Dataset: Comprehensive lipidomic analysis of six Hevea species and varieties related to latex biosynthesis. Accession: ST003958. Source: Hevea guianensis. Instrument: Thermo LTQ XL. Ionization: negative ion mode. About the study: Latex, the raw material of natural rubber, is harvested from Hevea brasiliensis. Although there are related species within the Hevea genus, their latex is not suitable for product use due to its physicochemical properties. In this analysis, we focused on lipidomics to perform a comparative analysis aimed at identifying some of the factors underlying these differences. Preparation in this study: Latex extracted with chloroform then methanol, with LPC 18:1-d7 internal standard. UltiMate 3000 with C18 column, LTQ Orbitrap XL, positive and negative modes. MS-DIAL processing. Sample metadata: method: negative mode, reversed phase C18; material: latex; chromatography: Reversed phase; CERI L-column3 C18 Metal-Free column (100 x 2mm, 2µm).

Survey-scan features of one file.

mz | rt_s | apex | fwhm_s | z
1146.0 | 334 | 2.5e3 | 26 | -
250.2 | 338 | 2.4e3 | 10 | -
880.4 | 344 | 2.1e3 | 10 | -
233.2 | 351 | 7.3e3 | 26 | -
641.1 | 353 | 9.3e3 | 14 | -
502.1 | 356 | 4.7e3 | 38 | -
250.2 | 356 | 2.7e3 | 7 | -
1146.0 | 360 | 3.0e3 | 4 | -
543.1 | 365 | 7.1e3 | 16 | -
1262.7 | 371 | 2.3e3 | 17 | -
233.2 | 374 | 6.6e3 | 27 | -
249.1 | 375 | 1.5e4 | 94 | -
543.1 | 396 | 8.6e3 | 42 | -
387.1 | 409 | 2.3e3 | 13 | -
210.9 | 410 | 3.3e3 | 21 | -
425.1 | 414 | 4.8e3 | 18 | -
593.2 | 414 | 4.0e3 | 30 | -
1262.7 | 414 | 2.5e3 | 60 | -
249.1 | 416 | 1.4e4 | 25 | -
233.2 | 417 | 7.2e3 | 36 | -
211.0 | 427 | 2.8e3 | 36 | -
503.1 | 430 | 2.4e3 | 13 | -
250.1 | 432 | 2.8e3 | 12 | -
501.1 | 438 | 1.6e4 | 80 | -
233.2 | 441 | 6.6e3 | 19 | -
250.2 | 441 | 2.8e3 | 15 | -
1129.3 | 443 | 7.3e3 | 72 | -
1146.0 | 448 | 2.7e3 | 104 | -
249.1 | 449 | 1.4e4 | 29 | -
543.1 | 451 | 6.7e3 | 71 | -
485.3 | 451 | 2.1e3 | 5 | -
637.1 | 459 | 2.5e3 | 24 | -
581.1 | 460 | 2.6e3 | 17 | -
641.1 | 461 | 1.1e4 | 289 | -
214.9 | 463 | 2.0e3 | 14 | -
233.1 | 466 | 7.3e3 | 23 | -
502.1 | 466 | 6.5e3 | 93 | -
485.2 | 469 | 2.7e3 | 26 | -
1129.3 | 472 | 7.4e3 | 291 | -
501.1 | 474 | 1.8e4 | 68 | -
